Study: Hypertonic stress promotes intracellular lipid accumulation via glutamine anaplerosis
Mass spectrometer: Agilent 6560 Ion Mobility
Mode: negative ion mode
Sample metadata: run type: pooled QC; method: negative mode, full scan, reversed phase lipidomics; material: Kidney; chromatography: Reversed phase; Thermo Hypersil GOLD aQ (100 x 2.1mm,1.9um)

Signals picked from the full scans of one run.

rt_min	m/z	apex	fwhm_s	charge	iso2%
7.54	139.076	8.0e3	24	-	-
7.54	447.223	8.0e3	24	-	-
7.54	813.049	8.0e3	116	-	-
7.54	245.103	8.0e3	24	-	-
7.54	845.052	7.9e3	123	-	-
7.54	507.280	7.8e3	10	-	-
7.54	129.055	7.8e3	27	-	-
7.56	317.005	1.1e4	76	-	-
7.56	585.028	9.9e3	280	-	-
7.56	215.092	9.9e3	34	-	-
7.56	687.037	9.8e3	321	-	-
7.56	335.006	9.1e3	42	-	-
7.56	251.003	8.7e3	14	-	-
7.56	315.144	8.5e3	28	-	-
7.56	407.011	8.4e3	158	-	-
7.56	327.007	8.0e3	34	-	-
7.56	145.051	7.9e3	29	-	-
7.56	497.422	7.8e3	13	-	-
7.58	423.385	2.2e4	10	-	-
7.58	587.028	9.8e3	96	-	-
7.58	815.049	9.4e3	324	-	-
7.58	557.027	9.1e3	139	-	-
7.58	735.043	9.1e3	207	-	-
7.58	305.009	8.5e3	10	-	-
7.58	279.006	8.0e3	12	-	-
7.59	519.023	1.1e4	80	-	-
7.59	447.017	1.0e4	28	-	-
7.59	869.052	7.9e3	175	-	-
7.61	319.265	1.5e4	8	-	-
7.61	349.007	9.2e3	4	-	-
7.63	401.011	1.3e4	81	-	-
7.66	555.024	9.5e3	92	-	-
7.66	214.995	9.2e3	128	-	-
7.66	230.988	8.3e3	16	-	-
7.69	255.000	8.2e3	8	-	-
7.69	229.009	8.1e3	25	-	-
7.71	533.293	7.9e3	10	-	-
7.73	325.275	1.2e4	11	-	-
7.73	231.004	9.5e3	16	-	-
7.73	407.010	9.1e3	18	-	-
7.76	359.003	1.0e4	20	-	-
7.76	303.003	9.2e3	122	-	-
7.76	295.004	8.5e3	8	-	-
7.78	283.004	1.0e4	69	-	-
7.78	273.013	8.7e3	8	-	-
7.78	347.009	8.2e3	27	-	-
7.78	648.424	8.1e3	8	-	-
7.81	403.013	9.9e3	83	-	-
7.81	329.009	8.2e3	26	-	-
7.83	1094.930	1.1e4	96	-	-
7.83	292.998	8.1e3	10	-	-
7.84	508.341	1.7e4	10	1	-
7.84	543.028	9.3e3	127	-	-
7.86	331.003	1.2e4	22	-	-
7.88	435.012	9.2e3	10	-	-
7.88	162.983	9.1e3	27	-	-
7.91	276.997	1.1e4	20	-	-
7.91	337.008	9.2e3	18	-	-
7.91	343.005	8.7e3	20	-	-
7.93	286.994	1.1e4	14	-	-
7.93	296.998	8.4e3	6	-	-
7.94	264.992	1.0e4	51	-	-
7.94	267.003	9.4e3	54	-	-
7.94	295.004	8.8e3	22	-	-
7.94	303.005	8.4e3	6	-	-
7.94	251.003	8.1e3	35	-	-
7.96	560.372	1.2e4	9	1	-
7.96	299.004	1.1e4	19	-	-
7.96	241.007	1.1e4	101	-	-
7.96	371.010	1.0e4	203	-	-
7.96	379.007	9.9e3	8	-	-
7.96	327.004	9.2e3	66	-	-
7.96	233.004	8.4e3	14	-	-
7.96	211.001	7.8e3	26	-	-
7.98	273.009	1.0e4	64	-	-
7.98	242.988	1.0e4	32	-	-
7.98	389.010	9.9e3	244	-	-
7.98	297.005	9.5e3	7	-	-
7.98	315.006	9.5e3	50	-	-
7.98	409.012	9.4e3	54	-	-
7.98	329.004	8.9e3	15	-	-
7.98	304.997	8.5e3	7	-	-
7.98	279.004	8.4e3	60	-	-
7.99	219.004	9.2e3	57	-	-
7.99	489.020	8.9e3	137	-	-
7.99	230.998	8.7e3	10	-	-
8.01	337.000	9.6e3	9	-	-
8.01	158.977	8.6e3	40	-	-
8.03	489.273	9.1e3	17	-	-
8.03	139.006	9.0e3	8	-	-
8.03	849.052	8.8e3	173	-	-
8.04	474.286	1.5e4	15	1	-
8.04	453.395	1.1e4	22	-	-
8.04	415.233	9.2e3	16	-	-
8.06	311.169	1.9e4	12	-	-
8.06	648.424	1.5e4	11	-	-
8.06	285.004	9.1e3	9	-	-
8.06	539.468	8.1e3	26	-	-
8.06	411.348	7.7e3	26	-	-
8.07	325.185	2.2e4	13	-	-
8.07	165.019	2.2e4	8	-	-
8.07	185.028	1.6e4	11	-	-
8.07	265.148	9.5e3	7	-	-
8.07	357.191	8.0e3	18	-	-
8.09	173.046	1.4e4	12	-	-
8.09	373.186	9.9e3	15	-	-
8.09	703.040	9.6e3	326	-	-
8.09	521.022	9.1e3	74	-	-
8.09	511.436	8.9e3	14	-	-
8.09	523.472	8.3e3	21	-	-
8.09	445.243	8.0e3	8	-	-
8.11	443.016	9.6e3	215	-	-
8.13	419.015	9.1e3	42	-	-
8.13	293.000	8.7e3	68	-	-
8.13	127.040	8.5e3	33	-	-
8.14	389.270	1.2e4	7	-	-
8.14	371.013	9.0e3	9	-	-
8.14	523.022	8.7e3	32	-	-
8.17	263.007	8.5e3	14	-	-
8.19	407.011	8.8e3	45	-	-
8.21	560.372	1.8e4	10	1	-
8.21	241.009	9.9e3	10	-	-
8.21	377.010	9.2e3	137	-	-
8.22	337.000	1.0e4	17	-	-
8.22	297.003	8.5e3	7	-	-
8.24	295.265	9.0e3	11	-	-
8.26	333.008	1.1e4	25	-	-
8.26	313.006	9.6e3	209	-	-
8.26	389.009	9.5e3	35	-	-
8.26	296.997	8.7e3	8	-	-
8.27	321.006	9.1e3	13	-	-
8.27	230.999	8.6e3	17	-	-
8.29	305.006	1.0e4	9	-	-
8.32	241.008	1.1e4	35	-	-
8.36	915.599	1.8e4	8	1	-
8.39	254.988	1.0e4	19	-	-
8.41	369.005	1.2e4	66	-	-
8.42	582.414	2.1e4	10	1	-
8.42	242.992	1.1e4	15	-	-
8.44	245.002	8.2e3	18	-	-
8.46	337.007	1.0e4	12	-	-
8.46	267.000	8.5e3	6	-	-
8.49	165.041	1.0e4	7	-	-
8.49	304.997	9.4e3	10	-	-
8.51	333.012	1.0e4	23	-	-
8.52	305.021	8.6e3	10	-	-
8.56	335.009	9.3e3	19	-	-
8.57	276.995	1.1e4	25	-	-
8.57	671.033	7.8e3	10	-	-
8.59	242.989	1.1e4	18	-	-
8.59	808.535	9.5e3	19	-	-
8.59	162.983	9.0e3	40	-	-
8.59	403.010	8.8e3	7	-	-
8.59	244.985	8.0e3	8	-	-
8.61	230.988	9.8e3	14	-	-
8.61	337.028	8.2e3	8	-	-
8.62	369.005	1.1e4	11	-	-
8.62	271.002	8.0e3	14	-	-
8.64	273.013	1.0e4	14	-	-
8.64	230.999	8.4e3	20	-	-
8.66	295.003	8.3e3	23	-	-
8.69	337.005	9.8e3	16	-	-
8.72	349.008	1.1e4	71	-	-
8.74	603.031	9.6e3	77	-	-
8.74	263.003	8.8e3	10	-	-
8.74	267.000	8.1e3	10	-	-
8.77	593.406	1.1e4	10	-	-
8.79	701.038	1.0e4	322	-	-
8.79	689.038	9.9e3	333	-	-
8.79	587.024	9.6e3	11	-	-
8.79	589.031	9.6e3	159	-	-
8.79	158.977	8.7e3	27	-	-
8.79	489.272	8.3e3	19	-	-
8.79	845.051	7.7e3	63	-	-
8.80	1269.766	1.9e4	6	1	-
8.80	173.045	1.3e4	12	-	-
8.80	757.043	1.1e4	300	-	-
8.80	395.244	9.8e3	5	-	-
8.80	369.008	9.7e3	14	-	-
8.80	431.228	9.6e3	21	-	-
8.80	139.007	8.8e3	8	-	-
8.80	1286.757	8.4e3	4	-	-
8.80	523.472	7.9e3	31	-	-
8.82	165.019	1.8e4	8	-	-
8.82	185.028	1.5e4	9	-	-
8.82	401.014	1.1e4	14	-	-
8.82	641.033	1.1e4	351	-	-
8.82	459.229	9.7e3	16	-	-
8.82	553.025	8.8e3	198	-	-
8.82	849.050	8.8e3	51	-	-
8.82	231.087	8.7e3	12	-	-
8.82	831.050	8.0e3	119	-	-
8.82	933.059	7.8e3	158	-	-
8.82	415.233	7.7e3	19	-	-
8.84	923.058	8.2e3	277	-	-
8.85	457.018	1.0e4	184	-	-
8.85	823.048	9.0e3	319	-	-
8.85	315.009	8.8e3	19	-	-
8.85	505.331	8.7e3	4	-	-
8.85	605.035	8.3e3	10	-	-
